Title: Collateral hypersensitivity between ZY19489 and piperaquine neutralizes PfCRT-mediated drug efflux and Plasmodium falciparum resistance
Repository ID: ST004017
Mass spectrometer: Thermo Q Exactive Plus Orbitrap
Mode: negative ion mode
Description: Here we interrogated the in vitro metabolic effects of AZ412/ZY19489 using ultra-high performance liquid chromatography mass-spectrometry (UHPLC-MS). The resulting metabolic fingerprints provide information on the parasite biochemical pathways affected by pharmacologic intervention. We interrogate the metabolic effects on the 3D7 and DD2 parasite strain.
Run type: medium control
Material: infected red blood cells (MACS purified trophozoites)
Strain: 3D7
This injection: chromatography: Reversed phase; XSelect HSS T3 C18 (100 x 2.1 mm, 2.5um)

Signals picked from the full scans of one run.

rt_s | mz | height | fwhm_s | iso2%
964 | 390.302 | 6.1e4 | 21 | -
964 | 888.848 | 5.0e5 | 24 | -
964 | 832.785 | 4.3e5 | 22 | -
964 | 430.290 | 1.5e5 | 22 | -
964 | 548.793 | 1.2e5 | 29 | -
964 | 439.295 | 7.5e4 | 21 | -
965 | 703.632 | 2.3e5 | 22 | 4
965 | 830.790 | 7.9e4 | 22 | -
966 | 351.313 | 2.9e5 | 22 | -
966 | 350.315 | 6.2e4 | 22 | -
967 | 833.787 | 8.1e4 | 22 | -
967 | 944.874 | 5.7e4 | 10 | -
967 | 301.251 | 1.4e5 | 10 | -
968 | 361.272 | 7.7e4 | 11 | -
969 | 272.115 | 7.8e4 | 6 | -
969 | 547.026 | 6.8e4 | 6 | -
969 | 372.318 | 2.3e5 | 22 | -
970 | 266.058 | 9.6e4 | 6 | -
977 | 260.188 | 1.0e5 | 20 | -
978 | 904.842 | 2.5e5 | 9 | -
978 | 356.209 | 1.1e5 | 9 | -
978 | 375.280 | 1.1e5 | 9 | 32
979 | 532.109 | 9.7e4 | 6 | -
979 | 270.208 | 9.1e4 | 12 | -
979 | 657.956 | 7.8e4 | 15 | -
979 | 717.977 | 5.6e4 | 16 | -
979 | 254.214 | 8.8e4 | 9 | -
980 | 385.309 | 1.0e5 | 10 | -
980 | 268.229 | 7.4e4 | 10 | -
981 | 262.039 | 4.1e5 | 37 | -
981 | 274.167 | 4.1e5 | 20 | -
981 | 399.324 | 2.0e5 | 14 | -
981 | 263.035 | 2.8e5 | 138 | -
981 | 859.166 | 1.1e5 | 9 | 7
981 | 260.046 | 8.5e4 | 27 | -
981 | 260.151 | 6.6e4 | 17 | -
983 | 261.043 | 2.5e5 | 137 | -
983 | 298.240 | 8.3e4 | 9 | -
984 | 284.224 | 8.7e4 | 9 | -
984 | 996.453 | 7.9e4 | 8 | -
985 | 548.025 | 1.9e5 | 10 | -
985 | 893.852 | 1.3e5 | 12 | -
985 | 299.235 | 7.1e4 | 9 | -
986 | 895.848 | 5.8e5 | 12 | 10
986 | 447.420 | 3.8e5 | 12 | -
986 | 927.874 | 1.7e5 | 12 | 12
986 | 345.818 | 3.4e5 | 13 | -
986 | 347.315 | 2.3e5 | 12 | -
986 | 446.423 | 8.8e4 | 12 | -
987 | 353.823 | 8.4e4 | 12 | -
988 | 911.879 | 1.2e5 | 13 | 11
988 | 692.642 | 1.0e5 | 14 | -
988 | 726.664 | 8.0e4 | 13 | -
988 | 694.637 | 4.4e5 | 14 | 6
988 | 879.853 | 4.4e5 | 14 | 11
988 | 823.790 | 3.5e5 | 14 | 9
988 | 821.795 | 8.2e4 | 14 | -
988 | 415.319 | 7.3e4 | 16 | -
989 | 877.858 | 1.0e5 | 14 | -
991 | 388.272 | 1.2e5 | 11 | -
991 | 317.121 | 1.1e5 | 9 | -
991 | 432.262 | 5.9e4 | 7 | -
992 | 265.128 | 5.5e5 | 10 | 2
992 | 273.114 | 3.7e5 | 9 | 7
992 | 272.118 | 2.7e5 | 9 | 12
992 | 264.132 | 2.6e5 | 10 | 20
992 | 327.200 | 1.5e5 | 5 | -
992 | 316.125 | 1.1e5 | 10 | 8
992 | 271.121 | 7.0e4 | 9 | -
994 | 397.309 | 1.4e5 | 10 | -
994 | 256.156 | 9.9e4 | 14 | -
995 | 261.135 | 9.9e4 | 7 | -
995 | 517.424 | 7.1e4 | 8 | -
996 | 250.182 | 7.3e4 | 9 | -
996 | 391.269 | 5.6e4 | 11 | 31
998 | 357.314 | 2.9e5 | 44 | -
998 | 392.265 | 1.3e5 | 10 | -
998 | 393.291 | 9.4e4 | 24 | 28
998 | 332.165 | 6.0e4 | 9 | 35
1000 | 300.219 | 9.3e4 | 11 | -
1000 | 335.218 | 6.1e4 | 20 | 15
1001 | 406.283 | 3.4e5 | 9 | 3
1001 | 296.188 | 2.5e5 | 10 | -
1001 | 360.183 | 1.3e5 | 9 | -
1001 | 306.193 | 5.6e4 | 11 | -
1002 | 282.149 | 5.8e5 | 9 | 33
1002 | 359.187 | 9.6e4 | 9 | 16
1002 | 272.168 | 5.8e4 | 13 | -
1003 | 292.178 | 7.2e4 | 10 | -
1005 | 268.229 | 1.8e5 | 9 | -
1005 | 395.293 | 6.5e4 | 12 | -
1005 | 273.183 | 6.7e4 | 13 | -
1006 | 287.199 | 3.3e5 | 12 | -
1007 | 263.154 | 1.5e5 | 10 | -
1007 | 264.245 | 6.1e4 | 12 | -
1009 | 258.172 | 9.2e4 | 14 | 35
1010 | 259.167 | 2.5e5 | 12 | -
1010 | 279.107 | 7.4e4 | 7 | -
1011 | 295.144 | 7.6e4 | 14 | 38
1014 | 459.309 | 6.4e4 | 8 | -
